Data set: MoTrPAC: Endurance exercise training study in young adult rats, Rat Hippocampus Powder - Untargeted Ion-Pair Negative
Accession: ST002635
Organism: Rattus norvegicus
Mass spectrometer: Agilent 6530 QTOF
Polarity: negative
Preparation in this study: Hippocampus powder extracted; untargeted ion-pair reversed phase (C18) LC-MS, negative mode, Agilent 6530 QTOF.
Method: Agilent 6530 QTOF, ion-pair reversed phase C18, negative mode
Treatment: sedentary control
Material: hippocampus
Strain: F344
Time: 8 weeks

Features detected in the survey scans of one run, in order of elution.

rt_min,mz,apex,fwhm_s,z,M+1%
15.24,1178.179,1.6e3,5,-,-
15.24,971.188,1.6e3,6,-,-
15.24,733.228,1.5e3,4,-,-
15.24,818.206,1.4e3,4,-,-
15.24,787.610,1.4e3,9,-,-
15.24,760.430,1.3e3,7,-,-
15.24,1189.666,1.3e3,5,-,-
15.24,779.411,9.7e2,8,-,-
15.24,618.301,9.5e2,8,-,-
15.24,719.275,9.4e2,5,-,-
15.25,665.341,4.3e3,6,-,-
15.25,923.247,4.2e3,5,1,32
15.25,684.409,2.6e3,9,1,65
15.25,1026.320,1.8e3,7,1,44
15.25,568.327,1.8e3,10,-,-
15.25,631.340,1.4e3,7,-,-
15.25,205.082,1.4e3,12,-,-
15.25,772.364,1.2e3,8,-,-
15.25,652.384,1.2e3,8,1,56
15.25,628.359,1.2e3,7,-,-
15.25,526.459,1.1e3,18,-,-
15.27,622.234,3.1e3,5,-,-
15.27,1019.651,2.5e3,7,1,68
15.27,707.211,2.5e3,5,-,-
15.27,1164.650,2.5e3,5,-,-
15.27,792.190,1.8e3,4,-,-
15.27,312.177,1.7e3,9,-,-
15.27,619.262,1.2e3,5,-,-
15.27,720.409,1.2e3,6,-,-
15.27,877.166,1.1e3,8,-,-
15.27,529.478,9.7e2,10,-,-
15.29,534.282,3.3e3,7,-,-
15.29,613.288,2.0e3,7,-,-
15.29,530.307,1.9e3,11,-,-
15.29,1117.567,1.7e3,7,1,46
15.29,1023.649,1.3e3,4,-,-
15.29,800.356,1.3e3,8,-,-
15.29,1126.610,1.1e3,9,1,53
15.29,1041.634,1.1e3,12,-,-
15.29,601.362,9.9e2,6,-,-
15.29,1108.621,9.7e2,10,-,-
15.30,1134.656,3.8e3,6,1,77
15.30,806.305,3.5e3,6,1,28
15.30,227.202,3.4e3,5,1,20
15.30,1032.587,3.0e3,7,1,61
15.30,950.387,2.9e3,6,1,44
15.30,1131.681,2.9e3,6,1,48
15.30,970.136,1.5e3,5,-,-
15.30,541.335,1.2e3,7,-,-
15.30,535.296,1.0e3,8,-,-
15.32,528.474,2.6e3,14,-,-
15.32,809.280,2.5e3,10,-,-
15.32,309.205,2.1e3,5,-,-
15.32,481.320,2.1e3,6,-,-
15.32,803.331,1.9e3,6,1,49
15.32,806.503,1.7e3,8,1,80
15.32,351.221,1.6e3,6,-,-
15.32,625.316,1.1e3,6,-,-
15.32,723.386,1.1e3,11,-,-
15.32,441.206,9.5e2,4,-,-
15.34,820.517,1.8e3,8,1,46
15.34,664.383,1.6e3,7,-,-
15.34,894.257,1.5e3,10,1,38
15.34,472.238,1.4e3,6,-,-
15.34,905.494,9.7e2,7,-,-
15.34,410.162,9.6e2,19,-,-
15.35,718.354,3.8e3,9,1,40
15.35,572.317,3.2e3,9,1,44
15.35,1045.665,3.1e3,6,1,58
15.35,461.292,2.2e3,12,-,-
15.35,1152.624,2.0e3,5,1,47
15.35,1067.649,1.6e3,7,1,59
15.35,487.341,1.3e3,10,-,-
15.35,321.210,1.3e3,6,-,-
15.35,571.344,1.3e3,7,-,-
15.35,982.670,1.2e3,8,-,-
15.35,608.355,1.1e3,9,-,-
15.35,141.017,1.1e3,19,-,-
15.35,485.278,9.3e2,6,-,-
15.37,569.343,2.5e3,8,-,-
15.37,1052.335,1.9e3,8,1,60
15.37,570.338,1.6e3,14,-,-
15.37,742.272,1.5e3,6,1,40
15.37,827.253,1.0e3,9,-,-
15.37,930.501,9.8e2,16,-,-
15.37,810.283,9.6e2,9,-,-
15.37,1023.486,9.5e2,20,-,-
15.39,1058.605,2.6e3,6,1,60
15.39,484.365,2.1e3,7,-,-
15.39,818.204,1.9e3,7,-,-
15.39,1143.580,1.7e3,8,1,56
15.39,699.381,9.3e2,14,-,-
15.40,1075.693,3.2e3,7,1,71
15.40,143.991,2.9e3,14,-,-
15.40,999.642,2.9e3,7,1,72
15.40,648.249,2.7e3,8,1,45
15.40,506.325,2.6e3,9,-,-
15.40,733.227,2.2e3,9,1,28
15.40,1084.620,1.7e3,5,1,57
15.40,727.643,1.2e3,20,-,-
15.40,903.181,1.2e3,9,-,-
15.40,1073.135,1.2e3,6,-,-
15.40,561.301,1.1e3,9,-,-
15.40,683.389,1.1e3,6,-,-
15.40,1082.181,9.8e2,5,-,-
15.40,161.093,9.3e2,7,-,-
15.42,744.370,2.3e3,6,-,-
15.42,747.343,2.3e3,12,1,42
15.42,750.317,2.3e3,8,-,-
15.42,1101.708,1.9e3,6,1,70
15.42,395.248,1.5e3,7,-,-
15.42,610.315,1.4e3,6,-,-
15.42,566.351,1.3e3,6,-,-
15.42,713.400,1.3e3,10,-,-
15.42,631.498,9.8e2,4,-,-
15.42,1169.596,9.7e2,6,-,-
15.44,1189.661,4.1e3,7,1,65
15.44,729.384,2.0e3,7,1,54
15.44,774.565,1.9e3,7,1,40
15.44,556.311,1.7e3,7,-,-
15.44,435.251,1.7e3,9,-,-
15.44,338.195,1.5e3,8,-,-
15.44,835.294,1.4e3,10,1,39
15.44,748.548,1.3e3,8,-,-
15.44,696.379,1.2e3,12,-,-
15.44,1071.682,1.1e3,7,-,-
15.44,846.534,1.1e3,6,-,-
15.44,832.320,1.0e3,6,-,-
15.44,698.266,9.9e2,7,-,-
15.45,633.352,3.3e3,6,1,37
15.45,630.377,2.2e3,10,1,55
15.45,511.305,2.1e3,4,-,-
15.45,253.217,1.7e3,11,-,-
15.45,678.397,1.3e3,15,-,-
15.45,457.400,1.1e3,8,-,-
15.45,930.582,1.1e3,7,-,-
15.47,494.214,3.3e3,6,-,-
15.47,491.240,2.7e3,6,1,33
15.47,821.435,2.0e3,5,1,76
15.47,497.188,1.9e3,5,-,-
15.47,933.558,1.6e3,5,1,67
15.47,579.192,1.3e3,4,-,-
15.47,568.357,9.3e2,6,-,-
15.49,655.472,3.1e3,4,-,-
15.49,677.456,3.0e3,5,1,69
15.49,681.370,1.8e3,12,1,45
15.49,524.310,1.6e3,6,-,-
15.49,1120.664,1.1e3,5,-,-
15.49,573.244,9.7e2,4,-,-
15.50,769.275,3.1e3,7,1,42
15.50,681.324,2.3e3,7,1,33
15.50,939.230,2.2e3,6,-,-
15.50,1024.208,1.8e3,7,-,-
15.50,725.325,1.7e3,6,-,-
15.50,335.222,1.5e3,7,-,-
15.50,483.299,1.2e3,6,-,-
15.50,925.251,1.1e3,10,-,-
15.52,854.254,3.1e3,6,1,31
15.52,984.152,1.3e3,7,-,-
15.52,630.304,1.2e3,7,-,-
15.52,1109.182,1.1e3,5,-,-
15.52,939.521,9.7e2,25,-,-
15.54,606.240,2.2e3,8,1,35
15.54,579.441,2.0e3,3,-,-
15.54,518.287,1.4e3,9,-,-
15.54,930.512,9.8e2,7,-,-
15.55,521.261,3.7e3,6,-,-
15.55,653.454,3.6e3,4,1,47
15.55,909.557,2.8e3,6,1,49
15.55,691.216,2.3e3,6,-,-
15.55,776.194,2.1e3,7,-,-
15.55,608.321,1.9e3,5,-,-
15.55,861.171,1.7e3,6,-,-
15.55,643.236,1.5e3,5,-,-
15.55,906.581,1.5e3,5,-,-
15.55,971.863,1.5e3,9,-,-
15.55,883.545,1.5e3,6,1,80
15.55,1031.124,1.3e3,7,-,-
15.55,762.504,1.3e3,5,-,-
15.55,726.388,1.2e3,6,-,-
15.55,690.397,1.1e3,13,-,-
15.55,576.375,1.1e3,36,-,-
15.57,796.436,3.6e3,4,1,62
15.57,549.243,3.4e3,8,1,43
15.57,558.261,3.0e3,6,-,-
15.57,558.166,2.9e3,8,-,-
15.57,634.219,2.2e3,7,1,35
15.57,881.416,1.8e3,4,-,-
15.57,793.462,1.7e3,6,-,-
15.57,1037.680,1.7e3,5,1,66
15.57,946.149,1.4e3,7,-,-
15.57,728.121,1.4e3,5,-,-
15.57,1116.101,1.3e3,5,-,-
15.57,728.213,1.2e3,5,-,-
15.57,884.388,1.2e3,5,-,-
15.57,568.316,1.0e3,16,-,-
15.57,739.433,9.4e2,4,-,-
15.57,782.569,9.2e2,5,-,-
15.59,609.278,4.2e3,7,-,-
15.59,470.255,4.0e3,10,1,34
15.59,485.145,3.8e3,7,1,32
15.59,555.191,3.7e3,7,1,26
15.59,799.410,3.4e3,5,1,53
15.59,631.256,3.3e3,7,-,-
15.59,637.196,1.9e3,8,1,36
15.59,1040.654,1.8e3,4,1,85
15.59,886.195,1.8e3,5,-,-
15.59,546.284,1.7e3,5,-,-
15.59,640.168,1.6e3,6,-,-
15.59,880.567,1.1e3,4,-,-
15.59,1141.122,1.0e3,6,-,-
15.59,707.392,1.0e3,13,-,-
15.59,556.353,9.8e2,12,-,-
15.60,716.235,3.0e3,6,-,-
15.60,390.268,3.0e3,6,-,-
15.60,801.213,1.7e3,8,-,-
15.60,971.171,1.5e3,7,-,-
15.60,596.280,1.0e3,5,-,-
15.60,1049.841,9.6e2,10,-,-
15.60,921.510,9.4e2,28,-,-
15.62,511.305,4.4e3,6,1,33
15.62,520.313,1.5e3,5,-,-
15.62,541.327,1.5e3,9,-,-
15.62,736.404,9.7e2,9,-,-
15.64,873.501,1.6e3,6,1,75
15.64,130.944,1.5e3,13,-,-
15.64,714.257,1.5e3,9,-,-
15.64,983.647,1.4e3,6,-,-
15.64,958.633,1.1e3,5,-,-
15.64,650.365,1.0e3,12,-,-
15.64,957.633,1.0e3,6,-,-
15.64,972.867,9.8e2,10,1,74
15.64,965.536,9.2e2,7,-,-
15.65,925.604,4.5e3,5,1,49
15.65,1142.119,4.2e3,9,1,42
15.65,571.337,3.9e3,9,1,52
15.65,1032.565,3.3e3,5,1,51
15.65,605.456,2.9e3,5,1,40
15.65,626.308,2.9e3,7,-,-
15.65,1117.542,2.8e3,5,1,57
15.65,947.585,2.7e3,5,1,76
15.65,796.260,1.2e3,10,-,-
15.65,402.296,9.9e2,16,-,-
15.67,389.307,4.4e3,20,-,-
15.67,279.233,3.4e3,6,-,-
15.67,361.238,2.3e3,5,-,-
15.67,364.210,1.5e3,6,-,-
15.67,630.288,1.0e3,8,-,-
15.69,568.358,2.5e3,12,1,44
15.69,634.342,2.4e3,7,1,66
15.69,708.309,1.3e3,5,-,-
15.69,930.504,9.2e2,16,-,-
15.70,567.342,3.5e3,9,-,-
15.70,564.366,2.0e3,9,-,-
15.70,565.370,1.5e3,9,-,-
15.70,998.168,1.3e3,7,-,-
15.70,923.525,1.2e3,24,-,-
15.70,826.271,9.9e2,7,-,-
15.72,438.299,1.5e3,8,-,-
15.74,565.287,1.8e3,7,-,-
15.75,1083.726,1.0e3,17,-,-
15.75,821.035,9.6e2,25,-,-
15.77,627.432,1.2e3,9,-,-
15.77,481.124,1.0e3,26,-,-
15.77,628.316,1.0e3,11,-,-
15.77,735.243,9.7e2,5,-,-
15.79,805.439,3.8e3,6,1,58
15.79,670.330,3.7e3,9,-,-
15.79,540.367,2.6e3,10,1,33
15.79,952.401,2.1e3,7,1,51
15.80,464.314,3.0e3,6,1,44
15.80,755.308,2.6e3,10,-,-
15.80,667.356,1.8e3,7,-,-
15.80,628.324,9.8e2,9,-,-
15.82,947.527,1.4e3,24,-,-
15.83,596.356,2.5e3,10,-,-
15.83,312.173,1.3e3,14,-,-
15.83,771.441,1.1e3,15,-,-
15.83,598.356,9.3e2,18,-,-
15.85,329.249,2.5e3,5,-,-
15.85,587.358,2.0e3,8,-,-
15.87,569.358,3.3e3,9,1,43
15.87,1032.367,2.1e3,8,1,40
15.87,610.374,1.7e3,9,-,-
15.87,566.383,1.6e3,11,-,-
15.87,1122.997,1.5e3,16,-,-
15.87,786.379,1.1e3,9,-,-
15.87,571.345,9.7e2,4,-,-
15.88,611.370,1.9e3,8,-,-
15.88,701.400,1.7e3,9,1,58
15.88,949.533,1.1e3,23,-,-
15.88,698.425,1.0e3,8,-,-
15.88,902.529,9.6e2,16,-,-
15.88,736.057,9.4e2,22,-,-
15.90,715.416,3.2e3,8,1,57
15.90,712.439,1.5e3,9,-,-
15.90,886.571,9.5e2,22,-,-
15.90,484.276,9.5e2,39,-,-
15.90,556.984,9.2e2,11,-,-
15.92,907.529,1.9e3,16,1,57
15.92,305.249,1.4e3,7,-,-
15.92,877.498,1.3e3,9,1,82
15.92,800.394,1.1e3,8,-,-
15.92,826.483,1.1e3,23,1,49
15.93,494.302,2.7e3,8,-,-
15.93,327.198,2.4e3,8,-,-
15.93,574.334,2.0e3,7,-,-
15.93,231.943,1.8e3,21,-,-
15.93,597.360,1.1e3,15,-,-
15.93,450.299,1.0e3,6,-,-
15.93,1039.233,9.4e2,5,-,-
15.95,552.352,3.7e3,7,1,37
15.95,1160.134,3.4e3,5,1,24
15.95,283.265,2.3e3,11,1,23
15.95,494.328,1.4e3,31,-,-
15.95,543.304,1.1e3,7,-,-
15.95,983.608,1.0e3,6,-,-
15.95,905.516,1.0e3,26,1,73
15.95,914.245,9.3e2,7,-,-
15.97,990.175,4.3e3,7,1,46
15.97,1075.151,4.0e3,5,1,26
15.97,415.307,1.8e3,9,-,-
15.97,562.357,1.7e3,8,1,39
15.97,644.319,1.6e3,7,-,-
15.97,437.267,1.2e3,7,-,-
15.97,961.621,1.1e3,9,-,-
15.97,744.288,1.0e3,7,-,-
16.00,1003.673,4.0e3,6,1,58
16.00,1173.630,2.3e3,5,1,50
16.00,1088.650,2.3e3,6,1,59
16.00,568.363,1.5e3,7,-,-
16.02,789.445,1.6e3,6,1,50
16.02,746.385,1.5e3,7,1,41
16.02,837.311,1.5e3,11,1,42
16.02,834.532,9.7e2,6,1,70
16.02,834.337,9.3e2,9,-,-
16.03,752.332,2.4e3,8,1,50
16.03,749.357,2.1e3,11,1,42
16.03,508.340,2.0e3,10,1,37
16.03,507.191,1.5e3,12,-,-
16.03,1105.741,1.2e3,7,1,76
16.03,583.248,1.1e3,8,-,-
16.03,1051.516,1.1e3,17,-,-
16.03,898.506,1.1e3,57,-,-
16.05,618.434,3.8e3,6,1,42
16.05,506.325,3.2e3,7,1,27
16.05,860.601,3.1e3,6,1,63
16.05,863.575,3.0e3,6,1,49
16.05,425.188,3.0e3,7,1,27
16.05,923.866,1.3e3,8,1,71
16.05,949.548,1.1e3,8,-,-
16.05,592.168,1.0e3,6,-,-
16.07,504.217,2.6e3,9,1,33
16.07,501.243,2.1e3,7,1,46
16.07,811.676,1.7e3,5,-,-
16.07,922.287,1.4e3,6,-,-
16.07,700.435,1.3e3,7,-,-
16.07,589.195,1.2e3,8,-,-
16.07,945.577,1.2e3,7,1,73
16.07,586.529,1.2e3,5,-,-
16.07,697.461,1.0e3,7,-,-
16.07,792.578,1.0e3,7,-,-
16.08,437.145,1.6e3,8,-,-
16.08,510.167,1.2e3,7,-,-
16.10,666.388,9.4e2,10,-,-
16.12,608.394,4.0e3,9,1,48
16.12,1062.019,2.1e3,4,-,-
16.12,696.347,1.8e3,8,1,33
16.12,781.323,1.3e3,9,-,-
16.12,568.315,9.3e2,13,-,-
16.13,528.475,1.0e3,6,-,-
16.15,866.299,1.7e3,8,1,42
16.15,641.473,1.3e3,5,-,-
16.15,951.278,1.3e3,7,-,-
16.17,559.471,4.0e3,8,1,43
16.17,537.489,3.3e3,7,1,46
16.17,413.268,2.5e3,7,1,32
16.17,669.458,1.6e3,11,-,-
16.17,732.455,1.1e3,10,-,-
16.17,889.584,1.1e3,7,-,-
16.17,644.449,9.8e2,5,-,-
16.17,566.102,9.5e2,26,-,-
16.18,635.503,3.9e3,5,1,35
16.18,451.204,2.7e3,7,-,-
16.18,527.258,1.6e3,9,1,53
16.18,612.236,1.4e3,5,-,-
16.18,752.466,1.3e3,6,-,-
16.18,732.449,1.3e3,11,-,-
16.18,536.181,1.0e3,7,-,-
16.20,416.242,3.0e3,7,1,31
16.20,670.464,2.5e3,6,1,35
16.20,667.489,2.4e3,6,-,-
16.20,533.208,1.7e3,6,-,-
16.20,463.161,1.4e3,7,-,-
16.20,889.725,1.2e3,5,-,-
16.20,920.023,1.0e3,15,-,-
16.20,558.318,9.5e2,12,-,-
16.22,530.233,2.5e3,8,1,33
16.22,611.543,1.8e3,7,-,-
16.25,949.882,1.4e3,8,1,64
